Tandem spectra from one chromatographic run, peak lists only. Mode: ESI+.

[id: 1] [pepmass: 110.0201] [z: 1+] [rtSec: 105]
m/z | 相対強度 [%]
72.937 | 6
77.999 | 14
86.007 | 3
87.004 | 100
88.005 | 3
96.009 | 11
END

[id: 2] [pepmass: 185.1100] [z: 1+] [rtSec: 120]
m/z | 相対強度 [%]
84.960 | 100
102.970 | 14
114.956 | 3
120.965 | 6
121.966 | 14
125.987 | 4
143.997 | 15
162.008 | 10
END

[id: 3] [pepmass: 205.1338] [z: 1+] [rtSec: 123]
m/z | 相対強度 [%]
55.970 | 5
62.016 | 5
70.977 | 6
113.964 | 38
131.974 | 21
136.157 | 5
205.134 | 100
END

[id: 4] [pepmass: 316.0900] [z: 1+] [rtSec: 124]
m/z | 相対強度 [%]
115.134 | 5
148.977 | 18
222.997 | 10
275.063 | 25
293.074 | 100
299.281 | 5
311.914 | 6
316.090 | 12
END

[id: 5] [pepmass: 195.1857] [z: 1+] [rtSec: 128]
m/z | 相対強度 [%]
71.952 | 6
72.937 | 18
90.948 | 4
113.964 | 100
131.974 | 47
135.044 | 3
154.991 | 4
195.186 | 65
END

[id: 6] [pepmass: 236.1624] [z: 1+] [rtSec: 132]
m/z | 相対強度 [%]
62.021 | 5
90.977 | 8
213.014 | 24
236.162 | 100
END

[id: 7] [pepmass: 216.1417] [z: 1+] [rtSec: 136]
m/z | 相対強度 [%]
80.948 | 73
90.977 | 20
92.053 | 12
133.928 | 20
151.938 | 39
174.953 | 4
176.147 | 13
193.004 | 4
210.140 | 5
216.142 | 100
END

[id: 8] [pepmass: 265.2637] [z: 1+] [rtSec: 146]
m/z | 相対強度 [%]
109.102 | 8
128.954 | 22
160.862 | 6
214.047 | 6
265.264 | 100
END

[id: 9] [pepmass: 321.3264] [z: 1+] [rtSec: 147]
m/z | 相対強度 [%]
64.978 | 6
94.959 | 5
261.832 | 6
281.053 | 7
283.032 | 7
299.062 | 93
321.326 | 100
END

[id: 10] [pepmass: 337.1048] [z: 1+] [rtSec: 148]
m/z | 相対強度 [%]
50.936 | 4
64.978 | 28
90.977 | 9
242.271 | 7
253.057 | 6
299.062 | 7
337.106 | 100
END

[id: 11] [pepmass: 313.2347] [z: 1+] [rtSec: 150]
m/z | 相対強度 [%]
114.142 | 4
193.873 | 4
313.235 | 100
END

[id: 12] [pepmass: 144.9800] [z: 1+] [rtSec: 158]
m/z | 相対強度 [%]
62.929 | 19
103.956 | 13
121.966 | 100
144.982 | 6
END

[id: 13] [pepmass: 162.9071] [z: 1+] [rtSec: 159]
m/z | 相対強度 [%]
51.067 | 5
88.959 | 6
105.034 | 100
113.964 | 40
131.974 | 12
150.902 | 6
END

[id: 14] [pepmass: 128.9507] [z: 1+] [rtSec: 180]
m/z | 相対強度 [%]
55.055 | 3
69.993 | 4
87.019 | 19
87.056 | 4
88.076 | 100
END

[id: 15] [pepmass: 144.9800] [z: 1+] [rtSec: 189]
m/z | 相対強度 [%]
62.930 | 18
103.956 | 12
121.966 | 100
144.982 | 6
END

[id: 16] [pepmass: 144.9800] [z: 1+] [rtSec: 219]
m/z | 相対強度 [%]
62.930 | 19
103.956 | 12
121.966 | 100
144.982 | 7
END

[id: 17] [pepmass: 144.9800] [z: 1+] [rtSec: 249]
m/z | 相対強度 [%]
62.930 | 20
103.956 | 22
121.966 | 100
144.982 | 4
END

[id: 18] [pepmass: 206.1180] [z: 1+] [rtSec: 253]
m/z | 相対強度 [%]
58.066 | 6
115.964 | 100
116.973 | 6
133.975 | 32
156.991 | 6
165.992 | 7
184.002 | 14
189.092 | 3
206.118 | 16
END

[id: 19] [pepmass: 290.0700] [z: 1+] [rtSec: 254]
m/z | 相対強度 [%]
65.903 | 4
88.030 | 5
88.872 | 5
125.998 | 8
151.123 | 5
163.018 | 10
166.970 | 7
265.044 | 20
267.059 | 100
END

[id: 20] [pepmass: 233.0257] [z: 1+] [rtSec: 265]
m/z | 相対強度 [%]
51.977 | 5
87.977 | 54
104.009 | 100
147.014 | 13
187.883 | 12
210.899 | 15
213.977 | 7
END

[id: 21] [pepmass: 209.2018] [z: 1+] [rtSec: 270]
m/z | 相対強度 [%]
55.056 | 4
117.960 | 77
135.970 | 23
209.201 | 100
END

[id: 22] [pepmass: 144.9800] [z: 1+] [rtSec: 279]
m/z | 相対強度 [%]
62.930 | 21
103.956 | 21
121.966 | 100
144.982 | 4
END

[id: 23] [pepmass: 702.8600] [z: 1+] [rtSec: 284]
m/z | 相対強度 [%]
87.096 | 3
90.977 | 62
158.964 | 65
188.851 | 4
226.952 | 100
415.137 | 4
605.821 | 4
635.473 | 5
END

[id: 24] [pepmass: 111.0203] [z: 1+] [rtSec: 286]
m/z | 相対強度 [%]
69.045 | 100
70.066 | 15
END

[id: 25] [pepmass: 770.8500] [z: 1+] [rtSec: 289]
m/z | 相対強度 [%]
62.033 | 4
90.977 | 50
158.964 | 57
226.952 | 100
328.811 | 6
502.512 | 6
740.932 | 7
END

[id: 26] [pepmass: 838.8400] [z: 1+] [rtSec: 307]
m/z | 相対強度 [%]
90.977 | 34
91.915 | 6
158.965 | 47
207.136 | 5
226.952 | 100
362.925 | 11
497.724 | 5
510.503 | 6
551.989 | 6
649.569 | 5
END

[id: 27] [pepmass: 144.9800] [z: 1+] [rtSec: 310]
m/z | 相対強度 [%]
62.930 | 20
103.956 | 21
121.966 | 100
144.982 | 4
END

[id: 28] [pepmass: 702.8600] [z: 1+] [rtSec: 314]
m/z | 相対強度 [%]
90.977 | 58
158.964 | 61
179.949 | 3
226.952 | 100
294.935 | 4
362.927 | 14
554.316 | 4
648.352 | 3
690.046 | 4
END

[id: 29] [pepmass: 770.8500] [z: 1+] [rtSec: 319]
m/z | 相対強度 [%]
84.982 | 4
90.977 | 45
125.056 | 4
158.964 | 61
226.952 | 100
229.856 | 4
362.928 | 8
END

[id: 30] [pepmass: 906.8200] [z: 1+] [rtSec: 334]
m/z | 相対強度 [%]
55.072 | 6
64.900 | 7
90.977 | 41
107.954 | 7
158.964 | 47
226.952 | 100
362.922 | 10
778.490 | 8
END

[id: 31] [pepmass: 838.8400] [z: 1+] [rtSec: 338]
m/z | 相対強度 [%]
52.972 | 3
90.977 | 47
127.898 | 4
158.964 | 54
226.952 | 100
237.906 | 4
294.941 | 6
362.926 | 8
430.916 | 7
621.865 | 4
END

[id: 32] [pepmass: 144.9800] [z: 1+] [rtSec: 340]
m/z | 相対強度 [%]
62.929 | 21
103.956 | 24
121.966 | 100
144.982 | 4
END

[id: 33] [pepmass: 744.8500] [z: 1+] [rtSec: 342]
m/z | 相対強度 [%]
61.971 | 5
64.978 | 60
90.977 | 7
91.910 | 7
200.953 | 100
231.986 | 7
270.147 | 7
336.926 | 10
475.849 | 7
END

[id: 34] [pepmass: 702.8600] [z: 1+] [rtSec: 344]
m/z | 相対強度 [%]
90.977 | 49
158.964 | 59
226.952 | 100
362.927 | 13
END

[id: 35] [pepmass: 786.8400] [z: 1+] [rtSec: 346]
m/z | 相対強度 [%]
64.978 | 43
158.965 | 5
174.953 | 100
200.952 | 37
206.066 | 6
242.941 | 20
310.928 | 27
378.916 | 25
698.712 | 6
722.879 | 6
END

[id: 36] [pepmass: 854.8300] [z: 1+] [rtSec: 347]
m/z | 相対強度 [%]
64.978 | 30
90.977 | 9
106.966 | 4
158.966 | 6
174.953 | 100
200.953 | 47
242.941 | 17
310.928 | 31
378.915 | 28
514.889 | 5
END

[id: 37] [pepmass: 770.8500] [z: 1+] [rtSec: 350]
m/z | 相対強度 [%]
90.977 | 52
158.964 | 60
226.952 | 100
362.927 | 13
END

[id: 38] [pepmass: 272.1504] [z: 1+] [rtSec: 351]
m/z | 相対強度 [%]
91.911 | 7
124.087 | 39
148.087 | 59
149.071 | 11
189.114 | 30
213.114 | 23
230.141 | 37
231.124 | 25
254.141 | 24
272.148 | 100
END

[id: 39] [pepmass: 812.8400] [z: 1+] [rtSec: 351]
m/z | 相対強度 [%]
64.978 | 45
90.976 | 6
126.996 | 3
183.001 | 4
200.952 | 100
226.952 | 7
336.928 | 20
END

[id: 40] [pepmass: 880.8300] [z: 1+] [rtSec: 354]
m/z | 相対強度 [%]
64.978 | 45
90.977 | 12
158.964 | 14
200.952 | 100
226.951 | 13
267.802 | 7
293.198 | 9
336.928 | 30
404.916 | 10
549.149 | 8
END

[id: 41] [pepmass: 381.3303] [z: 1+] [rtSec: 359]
m/z | 相対強度 [%]
65.956 | 5
66.095 | 5
91.912 | 7
129.048 | 10
145.042 | 14
232.873 | 6
381.329 | 100
END

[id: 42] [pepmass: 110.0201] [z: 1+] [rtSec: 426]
m/z | 相対強度 [%]
72.937 | 5
77.999 | 10
87.004 | 100
90.948 | 6
96.009 | 12
END

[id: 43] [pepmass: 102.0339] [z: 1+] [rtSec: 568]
m/z | 相対強度 [%]
56.965 | 24
60.045 | 4
60.958 | 4
71.952 | 15
74.061 | 5
79.018 | 4
84.960 | 100
97.008 | 12
END

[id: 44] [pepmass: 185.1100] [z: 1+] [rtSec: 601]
m/z | 相対強度 [%]
84.960 | 100
102.970 | 22
120.965 | 9
120.981 | 3
121.966 | 13
125.986 | 4
143.997 | 14
162.007 | 13
END

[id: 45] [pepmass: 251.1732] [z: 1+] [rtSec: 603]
m/z | 相対強度 [%]
64.978 | 5
97.042 | 5
183.933 | 6
190.956 | 6
193.085 | 7
199.873 | 6
251.173 | 100
END

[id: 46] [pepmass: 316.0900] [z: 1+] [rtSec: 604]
m/z | 相対強度 [%]
148.977 | 18
208.980 | 6
222.997 | 12
275.064 | 13
293.074 | 100
294.075 | 4
316.090 | 17
END

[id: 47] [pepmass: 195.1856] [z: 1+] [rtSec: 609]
m/z | 相対強度 [%]
71.952 | 6
72.937 | 15
90.948 | 5
113.964 | 100
131.974 | 44
154.990 | 4
195.186 | 37
END

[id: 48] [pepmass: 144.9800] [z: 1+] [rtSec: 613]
m/z | 相対強度 [%]
62.930 | 17
103.956 | 13
121.966 | 100
144.982 | 5
END

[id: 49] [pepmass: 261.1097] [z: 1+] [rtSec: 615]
m/z | 相対強度 [%]
74.061 | 2
90.977 | 3
93.012 | 2
102.092 | 15
261.110 | 100
END

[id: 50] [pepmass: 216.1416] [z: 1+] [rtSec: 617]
m/z | 相対強度 [%]
80.948 | 100
90.977 | 18
92.053 | 6
133.927 | 16
148.956 | 4
151.938 | 40
157.026 | 6
176.147 | 9
193.003 | 7
216.142 | 77
END

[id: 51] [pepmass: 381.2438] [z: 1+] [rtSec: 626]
m/z | 相対強度 [%]
64.894 | 9
66.923 | 11
116.863 | 11
123.056 | 11
129.048 | 14
145.043 | 26
176.149 | 10
330.771 | 11
381.242 | 100
END

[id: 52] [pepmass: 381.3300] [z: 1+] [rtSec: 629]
m/z | 相対強度 [%]
140.820 | 5
145.043 | 13
348.041 | 6
381.329 | 100
END

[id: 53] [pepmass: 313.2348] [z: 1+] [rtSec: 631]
m/z | 相対強度 [%]
60.081 | 6
62.007 | 5
73.887 | 6
84.981 | 6
122.879 | 7
203.015 | 6
313.235 | 100
END

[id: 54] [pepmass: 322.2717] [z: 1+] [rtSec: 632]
m/z | 相対強度 [%]
64.978 | 6
91.054 | 28
195.970 | 6
198.128 | 6
322.273 | 100
END

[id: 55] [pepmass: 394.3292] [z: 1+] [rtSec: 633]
m/z | 相対強度 [%]
53.946 | 2
304.262 | 3
394.330 | 100
END

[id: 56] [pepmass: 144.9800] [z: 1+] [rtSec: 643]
m/z | 相対強度 [%]
62.930 | 18
103.956 | 12
121.966 | 100
144.982 | 6
END

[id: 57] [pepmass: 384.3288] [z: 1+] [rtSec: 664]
m/z | 相対強度 [%]
51.000 | 3
67.049 | 3
92.053 | 12
141.863 | 4
224.986 | 4
266.852 | 4
384.329 | 100
END

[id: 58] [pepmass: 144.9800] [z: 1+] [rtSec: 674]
m/z | 相対強度 [%]
62.930 | 17
103.956 | 11
121.966 | 100
144.982 | 5
END

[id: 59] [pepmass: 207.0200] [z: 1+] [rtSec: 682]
m/z | 相対強度 [%]
115.964 | 100
116.972 | 5
133.975 | 27
156.991 | 7
165.992 | 7
184.001 | 12
END

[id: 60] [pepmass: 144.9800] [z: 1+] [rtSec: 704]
m/z | 相対強度 [%]
62.930 | 20
103.956 | 11
121.966 | 100
144.982 | 6
END

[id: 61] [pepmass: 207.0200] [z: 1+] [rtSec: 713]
m/z | 相対強度 [%]
115.964 | 100
116.973 | 4
133.975 | 31
156.991 | 6
165.991 | 7
184.002 | 11
END

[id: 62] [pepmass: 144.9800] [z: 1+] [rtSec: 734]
m/z | 相対強度 [%]
62.930 | 18
103.956 | 18
121.966 | 100
144.982 | 5
END

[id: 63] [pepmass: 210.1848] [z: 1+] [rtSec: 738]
m/z | 相対強度 [%]
81.035 | 5
113.050 | 5
117.960 | 12
118.959 | 10
119.957 | 34
126.092 | 8
137.968 | 8
210.186 | 100
END

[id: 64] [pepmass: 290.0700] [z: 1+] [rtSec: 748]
m/z | 相対強度 [%]
139.923 | 7
150.993 | 9
163.019 | 9
163.068 | 6
265.042 | 10
267.032 | 10
267.058 | 100
268.065 | 6
END

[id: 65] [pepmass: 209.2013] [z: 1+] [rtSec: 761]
m/z | 相対強度 [%]
63.979 | 4
67.082 | 3
117.960 | 54
135.970 | 15
185.997 | 7
209.201 | 100
END

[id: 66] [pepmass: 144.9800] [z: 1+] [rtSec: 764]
m/z | 相対強度 [%]
62.929 | 19
103.956 | 21
121.966 | 100
144.982 | 4
END

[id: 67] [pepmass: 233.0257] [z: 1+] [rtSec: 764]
m/z | 相対強度 [%]
79.069 | 6
79.934 | 6
79.952 | 7
87.977 | 41
102.090 | 6
104.008 | 100
105.003 | 10
147.014 | 27
END

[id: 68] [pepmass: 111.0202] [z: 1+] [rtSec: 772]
m/z | 相対強度 [%]
69.045 | 100
70.066 | 6
END

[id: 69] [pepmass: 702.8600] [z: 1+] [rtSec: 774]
m/z | 相対強度 [%]
90.977 | 61
134.131 | 3
158.965 | 67
226.952 | 100
230.910 | 4
294.936 | 5
331.177 | 4
362.926 | 7
378.712 | 5
388.312 | 4
END

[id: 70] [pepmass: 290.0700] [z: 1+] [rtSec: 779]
m/z | 相対強度 [%]
61.969 | 5
71.958 | 6
125.997 | 9
166.970 | 8
194.092 | 7
265.043 | 30
267.059 | 100
END

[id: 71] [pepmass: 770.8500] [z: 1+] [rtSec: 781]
m/z | 相対強度 [%]
90.977 | 56
158.964 | 58
201.795 | 5
226.951 | 100
307.305 | 6
362.925 | 10
402.799 | 6
458.995 | 7
468.204 | 6
673.095 | 6
END

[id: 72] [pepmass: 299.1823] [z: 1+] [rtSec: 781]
m/z | 相対強度 [%]
56.901 | 5
110.885 | 5
143.956 | 7
163.000 | 20
253.178 | 10
299.182 | 100
END

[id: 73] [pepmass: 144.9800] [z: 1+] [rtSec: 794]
m/z | 相対強度 [%]
62.929 | 19
103.956 | 21
121.966 | 100
144.982 | 4
END

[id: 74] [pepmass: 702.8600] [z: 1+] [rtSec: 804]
m/z | 相対強度 [%]
90.977 | 67
91.913 | 9
158.964 | 64
226.952 | 100
294.938 | 10
362.928 | 12
582.122 | 4
END

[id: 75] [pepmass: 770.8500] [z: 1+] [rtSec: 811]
m/z | 相対強度 [%]
59.012 | 3
90.977 | 57
110.912 | 3
123.887 | 4
153.968 | 4
158.964 | 58
226.952 | 100
362.926 | 8
END

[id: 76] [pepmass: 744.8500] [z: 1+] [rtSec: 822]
m/z | 相対強度 [%]
64.978 | 66
91.913 | 9
200.953 | 100
269.739 | 7
271.317 | 6
336.926 | 10
338.973 | 6
434.151 | 7
573.358 | 6
599.569 | 6
END

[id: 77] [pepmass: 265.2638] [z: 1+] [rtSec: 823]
m/z | 相対強度 [%]
177.883 | 5
185.161 | 5
249.197 | 12
265.264 | 100
END

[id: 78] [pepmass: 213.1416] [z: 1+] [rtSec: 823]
m/z | 相対強度 [%]
67.057 | 2
81.940 | 2
115.955 | 2
129.048 | 17
131.027 | 3
145.043 | 23
179.099 | 2
195.131 | 19
197.110 | 4
213.142 | 100
END

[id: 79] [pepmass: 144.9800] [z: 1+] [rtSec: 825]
m/z | 相対強度 [%]
62.929 | 20
103.956 | 28
121.966 | 100
144.982 | 4
END

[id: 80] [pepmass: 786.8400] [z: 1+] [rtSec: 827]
m/z | 相対強度 [%]
64.978 | 44
90.977 | 11
174.953 | 100
200.953 | 47
242.941 | 20
310.927 | 54
378.915 | 21
478.569 | 6
482.486 | 6
END

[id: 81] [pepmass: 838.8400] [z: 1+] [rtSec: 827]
m/z | 相対強度 [%]
90.977 | 44
158.964 | 67
226.952 | 100
362.927 | 13
426.473 | 3
430.913 | 3
END

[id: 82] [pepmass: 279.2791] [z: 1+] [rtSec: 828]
m/z | 相対強度 [%]
64.978 | 8
69.045 | 2
90.977 | 1
91.914 | 1
194.087 | 1
201.101 | 1
257.019 | 2
263.211 | 10
279.279 | 100
END

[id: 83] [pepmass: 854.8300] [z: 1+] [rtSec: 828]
m/z | 相対強度 [%]
64.978 | 35
90.977 | 21
158.964 | 7
174.953 | 100
200.952 | 57
226.952 | 15
242.941 | 22
310.927 | 33
378.916 | 24
446.900 | 5
END

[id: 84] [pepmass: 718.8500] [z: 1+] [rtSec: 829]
m/z | 相対強度 [%]
64.978 | 44
90.977 | 25
91.913 | 10
158.964 | 10
174.953 | 100
200.952 | 60
226.952 | 11
242.941 | 8
310.928 | 40
378.916 | 31
END

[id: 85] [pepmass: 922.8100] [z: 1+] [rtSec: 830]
m/z | 相対強度 [%]
64.978 | 36
90.977 | 25
91.911 | 12
158.965 | 11
174.953 | 100
200.953 | 56
226.952 | 11
242.940 | 15
310.927 | 45
378.914 | 39
END

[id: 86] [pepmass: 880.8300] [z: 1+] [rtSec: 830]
m/z | 相対強度 [%]
64.978 | 39
90.977 | 9
158.965 | 7
200.952 | 100
226.951 | 9
336.928 | 24
404.916 | 5
430.160 | 5
447.663 | 4
472.899 | 5
END

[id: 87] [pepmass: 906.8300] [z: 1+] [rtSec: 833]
m/z | 相対強度 [%]
61.009 | 6
79.047 | 6
85.092 | 6
90.977 | 65
110.145 | 6
136.918 | 6
158.964 | 62
226.951 | 100
END

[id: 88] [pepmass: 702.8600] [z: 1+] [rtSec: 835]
m/z | 相対強度 [%]
90.977 | 53
91.911 | 7
158.964 | 59
226.952 | 100
226.973 | 4
227.855 | 3
234.791 | 4
275.139 | 4
362.930 | 6
651.858 | 4
END

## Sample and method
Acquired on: Q Exactive
Study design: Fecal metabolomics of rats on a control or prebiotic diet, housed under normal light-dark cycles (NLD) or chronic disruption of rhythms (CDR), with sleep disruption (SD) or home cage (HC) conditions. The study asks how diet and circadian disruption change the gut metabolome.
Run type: blank
Project: ONR Primary - Rat - fecal
